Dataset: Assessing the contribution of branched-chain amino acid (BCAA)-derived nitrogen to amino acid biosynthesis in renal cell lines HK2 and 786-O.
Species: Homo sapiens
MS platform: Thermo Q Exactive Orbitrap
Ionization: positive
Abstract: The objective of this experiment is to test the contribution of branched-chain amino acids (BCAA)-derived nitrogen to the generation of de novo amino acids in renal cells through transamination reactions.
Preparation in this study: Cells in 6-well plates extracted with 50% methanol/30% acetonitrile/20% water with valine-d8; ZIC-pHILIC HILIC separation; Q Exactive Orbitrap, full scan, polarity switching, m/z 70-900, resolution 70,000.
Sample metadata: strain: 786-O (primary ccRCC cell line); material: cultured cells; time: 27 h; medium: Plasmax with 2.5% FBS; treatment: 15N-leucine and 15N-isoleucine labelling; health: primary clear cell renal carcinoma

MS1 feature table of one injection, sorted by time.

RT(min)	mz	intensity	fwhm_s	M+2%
1.84	142.116	1.8e5	17	-
1.84	435.175	1.6e5	6	-
1.84	89.071	1.6e5	24	-
1.84	101.115	1.5e5	36	-
1.84	158.096	1.5e5	21	-
1.84	88.112	1.4e5	32	-
1.86	164.066	2.6e5	28	-
1.86	146.081	2.6e5	29	-
1.86	139.050	2.1e5	9	-
1.86	101.107	1.8e5	39	-
1.86	142.086	1.7e5	13	-
1.86	115.123	1.7e5	34	-
1.86	332.199	1.1e5	8	-
1.86	252.047	1.0e5	18	-
1.86	103.086	1.0e5	26	-
1.86	116.107	8.8e4	51	-
1.88	245.094	4.0e5	9	-
1.88	213.093	2.9e5	18	-
1.88	165.075	1.7e5	7	-
1.88	462.145	1.6e5	18	-
1.88	147.162	1.6e5	16	-
1.88	180.159	1.5e5	69	-
1.88	226.106	1.4e5	16	-
1.88	237.910	1.2e5	8	-
1.88	122.081	1.2e5	26	-
1.88	158.173	1.0e5	32	-
1.90	275.102	3.4e5	21	-
1.90	445.163	2.6e5	17	-
1.90	386.376	2.6e5	17	-
1.90	276.179	2.0e5	9	-
1.90	182.102	2.0e5	7	-
1.90	187.057	2.0e5	8	-
1.90	112.120	1.2e5	18	-
1.90	155.046	1.1e5	28	-
1.90	191.048	8.2e4	7	-
1.92	129.138	3.1e5	21	-
1.92	315.158	3.0e5	17	-
1.92	202.921	2.1e5	22	-
1.92	112.112	1.4e5	15	-
1.92	443.321	1.4e5	18	-
1.92	189.123	1.0e5	17	-
1.92	322.153	9.3e4	7	-
1.92	144.992	8.5e4	12	-
1.92	234.064	8.1e4	9	-
1.95	268.892	1.5e5	18	-
1.95	223.096	1.3e5	37	-
1.95	203.222	1.3e5	15	-
1.95	308.885	1.1e5	12	-
1.97	311.178	8.6e5	33	-
1.97	157.028	1.2e5	14	-
1.99	185.128	8.2e5	37	-
1.99	253.154	7.1e5	43	-
1.99	275.135	1.8e5	31	-
1.99	436.216	1.8e5	36	-
1.99	309.202	1.8e5	19	-
1.99	164.073	9.2e4	6	-
1.99	294.153	8.3e4	16	-
1.99	111.080	7.7e4	17	-
2.01	273.089	3.0e5	23	-
2.01	132.101	1.0e5	31	-
2.03	298.273	4.1e5	31	-
2.03	282.278	3.9e5	36	-
2.03	152.106	9.6e4	23	-
2.03	124.075	8.8e4	24	-
2.03	520.331	8.5e4	28	-
2.03	164.136	8.1e4	41	-
2.05	130.086	4.0e5	65	-
2.05	219.112	2.9e5	14	-
2.05	280.262	1.3e5	16	-
2.05	322.270	1.0e5	18	-
2.05	185.105	9.8e4	6	-
2.05	122.090	9.2e4	15	-
2.05	80.049	8.9e4	46	-
2.05	139.075	8.1e4	25	-
2.05	185.088	7.8e4	16	-
2.07	269.052	1.3e5	25	-
2.07	206.138	1.0e5	11	-
2.07	205.085	8.4e4	42	-
2.07	176.037	8.3e4	13	-
2.09	229.060	2.0e5	19	-
2.09	208.133	1.9e5	33	-
2.09	283.281	1.0e5	13	-
2.09	328.159	1.0e5	8	-
2.09	299.276	9.8e4	14	-
2.09	186.131	9.0e4	28	-
2.09	348.027	8.3e4	26	-
2.12	326.377	9.9e5	21	-
2.12	110.060	2.2e5	37	-
2.12	240.151	7.9e4	19	-
2.14	335.024	9.2e4	20	-
2.16	299.092	1.9e5	9	-
2.18	298.096	5.2e5	11	-
2.18	231.072	1.6e5	13	-
2.18	253.053	1.1e5	10	-
2.18	181.106	9.3e4	15	-
2.20	167.092	1.1e5	14	-
2.20	215.163	7.8e4	39	-
2.20	170.092	7.7e4	13	-
2.22	168.945	2.2e5	46	-
2.22	139.050	1.2e5	18	-
2.24	234.917	4.0e5	47	-
2.24	274.909	2.1e5	43	-
2.24	220.106	8.8e4	15	-
2.26	145.979	7.7e4	26	-
2.28	219.141	1.8e5	27	-
2.28	348.989	8.1e4	25	-
2.28	152.128	7.7e4	45	-
2.33	318.899	9.9e4	35	-
2.35	144.927	1.3e5	46	-
2.35	190.957	8.7e4	28	-
2.35	340.881	8.0e4	37	-
2.37	316.187	8.8e4	26	-
2.45	310.234	3.4e5	87	-
2.45	188.957	8.8e4	33	-
2.45	144.976	7.8e4	19	-
2.47	237.195	9.1e4	39	-
2.47	254.172	8.3e4	30	-
2.49	250.987	9.9e4	41	-
2.49	333.188	9.7e4	37	-
2.54	512.414	1.8e5	65	-
2.54	364.341	1.5e5	57	-
2.54	277.198	1.3e5	39	-
2.54	227.102	1.1e5	58	-
2.54	527.433	8.6e4	25	-
2.56	177.077	2.9e5	11	-
2.56	198.185	2.3e5	43	-
2.56	452.393	1.8e5	60	-
2.56	178.069	1.7e5	11	-
2.56	272.257	1.7e5	51	-
2.56	86.096	1.5e5	8	-
2.56	336.309	1.4e5	98	-
2.56	159.047	1.2e5	11	-
2.56	220.169	8.3e4	41	-
2.58	98.984	5.0e5	13	-
2.58	332.184	4.6e5	247	-
2.58	388.226	1.7e5	40	-
2.58	251.174	1.5e5	36	-
2.58	244.190	1.5e5	9	-
2.58	338.265	1.3e5	40	-
2.58	439.381	1.1e5	49	-
2.58	395.354	7.7e4	28	-
2.60	233.095	1.0e6	6	-
2.60	343.294	8.8e5	6	-
2.60	302.304	5.4e5	8	-
2.60	156.138	4.3e5	237	-
2.60	313.175	4.0e5	23	-
2.60	262.143	3.8e5	6	-
2.60	166.097	3.5e5	67	-
2.60	151.032	3.0e5	9	-
2.60	240.170	3.0e5	10	-
2.60	335.156	2.9e5	32	-
2.60	522.353	2.0e5	8	-
2.60	466.327	2.0e5	9	-
2.60	434.338	1.9e5	8	-
2.60	270.180	1.7e5	15	-
2.60	496.419	1.5e5	94	-
2.60	491.359	1.3e5	5	-
2.60	524.370	1.3e5	6	-
2.60	540.445	1.3e5	39	-
2.60	242.283	1.3e5	6	-
2.60	502.291	1.2e5	8	-
2.60	371.325	1.1e5	8	-
2.60	230.174	1.1e5	5	-
2.60	139.086	1.1e5	43	-
2.60	283.164	1.0e5	47	-
2.60	117.102	1.0e5	11	-
2.60	230.139	9.3e4	18	-
2.60	600.465	8.4e4	44	-
2.62	306.180	1.0e6	6	-
2.62	318.299	6.4e5	6	-
2.62	316.283	6.0e5	9	-
2.62	280.164	5.8e5	6	-
2.62	402.232	5.6e5	6	-
2.62	225.133	5.6e5	6	-
2.62	282.278	5.3e5	8	-
2.62	496.338	4.9e5	6	-
2.62	116.052	4.3e5	5	-
2.62	256.165	4.1e5	10	-
2.62	252.158	3.8e5	5	-
2.62	260.127	3.5e5	6	-
2.62	267.144	3.5e5	6	-
2.62	277.094	2.9e5	5	-
2.62	226.179	2.8e5	9	-
2.62	127.086	2.6e5	10	-
2.62	190.053	2.4e5	5	-
2.62	416.335	2.4e5	5	-
2.62	214.252	2.2e5	5	-
2.62	142.122	2.1e5	119	-
2.62	155.117	2.1e5	6	-
2.62	235.117	2.1e5	6	-
2.62	237.122	2.1e5	6	-
2.62	198.148	2.1e5	5	-
2.62	183.101	2.0e5	6	-
2.62	365.276	2.0e5	5	-
2.62	453.342	2.0e5	5	-
2.62	193.133	2.0e5	20	-
2.62	212.127	1.9e5	7	-
2.62	446.258	1.8e5	5	-
2.62	206.138	1.6e5	5	-
2.62	268.262	1.6e5	5	-
2.62	399.211	1.5e5	5	-
2.62	163.057	1.5e5	5	-
2.62	416.211	1.4e5	6	-
2.62	187.143	1.2e5	5	-
2.62	231.123	1.2e5	16	-
2.62	227.174	1.2e5	8	-
2.62	172.169	1.1e5	15	-
2.62	200.127	1.1e5	19	-
2.62	356.278	9.1e4	19	-
2.62	268.153	8.8e4	23	-
2.62	125.096	8.4e4	21	-
2.62	252.143	7.9e4	5	-
2.62	344.314	7.7e4	20	-
2.62	139.111	7.6e4	28	-
2.64	299.092	1.1e6	5	-
2.64	435.131	9.6e5	5	-
2.64	124.099	9.6e5	6	-
2.64	260.184	7.6e5	5	-
2.64	302.146	7.6e5	5	-
2.64	122.096	6.7e5	6	-
2.64	244.262	6.2e5	6	-
2.64	231.083	6.1e5	6	-
2.64	247.166	6.1e5	5	-
2.64	284.133	6.0e5	5	-
2.64	170.117	6.0e5	6	-
2.64	202.179	5.6e5	7	-
2.64	242.117	5.0e5	4	-
2.64	228.122	5.0e5	5	-
2.64	125.070	4.8e5	11	-
2.64	334.294	4.8e5	6	-
2.64	264.099	4.8e5	4	-
2.64	192.068	4.7e5	5	-
2.64	181.106	4.6e5	4	-
2.64	328.159	4.3e5	5	-
2.64	122.090	4.2e5	6	-
2.64	273.093	4.0e5	5	-
2.64	170.092	3.8e5	5	-
2.64	462.341	3.4e5	5	-
2.64	297.079	3.2e5	4	-
2.64	240.107	3.2e5	6	-
2.64	270.086	3.2e5	5	-
2.64	258.169	3.0e5	5	-
2.64	198.112	2.9e5	7	-
2.64	188.127	2.8e5	6	-
2.64	340.356	2.7e5	6	-
2.64	96.044	2.6e5	6	-
2.64	131.016	2.6e5	4	-
2.64	165.113	2.5e5	9	-
2.64	245.062	2.5e5	5	-
2.64	226.123	2.4e5	5	-
2.64	144.065	2.3e5	6	-
2.64	210.079	2.3e5	6	-
2.64	372.185	2.3e5	9	-
2.64	342.201	2.3e5	7	-
2.64	267.106	2.3e5	5	-
2.64	398.200	2.2e5	5	-
2.64	100.080	2.1e5	5	-
2.64	186.094	2.0e5	5	-
2.64	225.123	1.9e5	7	-
2.64	233.101	1.9e5	5	-
2.64	154.086	1.9e5	9	-
2.64	188.091	1.9e5	7	-
2.64	241.203	1.8e5	6	-
2.64	289.088	1.8e5	5	-
2.64	257.098	1.7e5	6	-
2.64	302.195	1.6e5	6	-
2.64	217.154	1.6e5	5	-
2.64	144.138	1.5e5	13	-
2.64	223.080	1.5e5	5	-
2.64	272.184	1.1e5	6	-
2.64	483.407	1.0e5	43	-
2.64	157.097	9.7e4	7	-
2.66	213.073	6.7e5	7	-
2.66	167.092	6.4e5	5	-
2.66	226.128	5.8e5	6	-
2.66	231.072	4.6e5	5	-
2.66	163.096	3.2e5	5	-
2.66	304.211	3.0e5	10	-
2.66	121.039	2.9e5	6	-
2.66	188.066	2.9e5	5	-
2.66	147.076	2.9e5	5	-
2.66	139.050	2.8e5	11	-
2.66	191.091	2.7e5	7	-
2.66	264.158	1.6e5	98	-
2.66	140.070	1.4e5	7	-
2.66	214.081	1.4e5	6	-
2.68	216.066	6.2e5	31	-
2.68	86.060	5.1e5	53	-
2.68	172.096	3.1e5	89	-
2.68	269.052	2.9e5	7	-
2.68	168.065	2.7e5	6	-
2.68	158.081	1.8e5	103	-
2.68	150.054	1.8e5	6	-
2.68	440.147	1.6e5	5	-
2.68	250.092	1.6e5	5	-
2.68	97.039	1.5e5	60	-
2.68	253.053	1.1e5	5	-
2.68	110.071	7.9e4	9	-
2.70	134.081	4.9e5	13	-
2.70	250.050	3.7e5	41	-
2.70	203.138	2.8e5	11	-
2.70	116.070	2.1e5	11	-
2.70	335.023	1.4e5	6	-
2.70	261.159	1.4e5	13	-
2.70	142.086	1.3e5	15	-
2.70	187.096	9.1e4	8	-
2.70	406.201	7.8e4	21	-
2.72	106.086	3.3e5	8	-
2.72	156.101	1.4e5	27	-
2.72	212.084	1.2e5	54	-
2.72	129.077	9.3e4	13	-
2.72	88.050	8.6e4	19	-
2.74	160.096	1.5e5	35	-
2.74	82.052	1.4e5	118	-
2.74	90.054	1.3e5	6	-
2.74	80.049	1.2e5	13	-
2.74	419.239	1.1e5	6	-
2.74	200.200	1.1e5	19	-
2.74	193.094	1.0e5	11	-
2.74	129.102	8.5e4	41	-
2.74	103.086	8.1e4	42	-
2.74	158.117	8.1e4	8	-
2.74	126.054	7.8e4	17	-
2.77	146.165	9.2e5	18	-
2.77	244.153	8.4e5	9	-
2.77	139.017	4.9e5	200	-
2.77	129.138	1.6e5	41	-
2.77	128.070	1.6e5	16	-
2.77	124.075	8.6e4	17	-
2.77	111.055	8.5e4	10	-
2.77	337.195	8.4e4	8	-
2.77	145.097	7.6e4	14	-
2.79	220.078	1.6e5	9	-
2.79	220.160	1.2e5	15	-
2.81	220.025	1.9e5	9	-
2.81	220.169	1.4e5	28	-
2.81	139.050	1.3e5	6	-
2.81	325.093	9.1e4	6	-
2.81	115.123	8.4e4	11	-
2.81	212.086	7.6e4	9	-
2.83	220.108	7.0e5	18	-
2.83	150.112	6.7e5	24	-
2.83	103.955	2.8e5	228	-
2.83	220.205	2.2e5	13	-
2.83	323.180	1.8e5	15	-
2.83	159.062	1.7e5	6	-
2.83	383.216	1.6e5	47	-
2.83	614.481	1.4e5	90	-
2.83	98.023	9.9e4	9	-
2.83	158.096	9.6e4	13	-
2.83	242.139	8.8e4	10	-
2.83	164.091	8.2e4	11	-
2.85	184.096	9.8e5	15	-
2.85	134.027	8.4e5	17	-
2.85	191.048	5.7e5	18	-
2.85	90.055	2.9e5	17	-
2.85	243.096	1.4e5	13	-
2.85	370.044	1.3e5	14	-
2.85	155.046	1.1e5	46	-
2.85	212.105	1.1e5	14	-
2.85	395.355	8.7e4	10	-
2.85	232.249	8.2e4	6	-
2.87	324.090	9.6e5	19	-
2.87	118.086	9.6e5	9	-
2.87	258.073	6.4e5	18	-
2.87	309.325	6.2e5	26	-
2.87	221.115	5.9e5	17	-
2.87	461.209	5.7e5	12	-
2.87	246.113	3.6e5	18	-
2.87	323.094	3.3e5	17	-
2.87	346.072	2.8e5	17	-
2.87	236.072	1.4e5	40	-
2.87	98.022	1.2e5	14	-
2.87	244.117	8.0e4	10	-
2.89	453.186	4.2e5	17	-
2.89	233.151	2.4e5	13	-
2.89	173.080	2.2e5	17	-
2.89	304.073	2.2e5	14	-
2.89	235.080	2.0e5	45	-
2.89	584.470	1.1e5	10	-
2.89	252.002	9.1e4	34	-
2.89	256.174	7.7e4	62	-
2.91	264.081	3.2e5	18	-
2.91	242.089	1.6e5	15	-
2.91	220.093	1.5e5	15	-
2.91	220.210	1.4e5	14	-
2.91	220.144	1.4e5	12	-
2.91	127.111	8.6e4	12	-
2.94	232.165	4.3e5	10	-
2.94	220.135	2.3e5	15	-
2.94	242.112	2.0e5	15	-
2.94	220.030	2.0e5	13	-
2.94	250.987	1.1e5	40	-
2.94	143.081	1.1e5	81	-
2.94	232.172	1.0e5	8	-
2.94	249.184	9.9e4	44	-
2.94	333.188	9.8e4	41	-
2.94	157.097	7.8e4	10	-
2.96	305.123	6.7e5	18	-
2.96	98.984	6.2e5	15	-
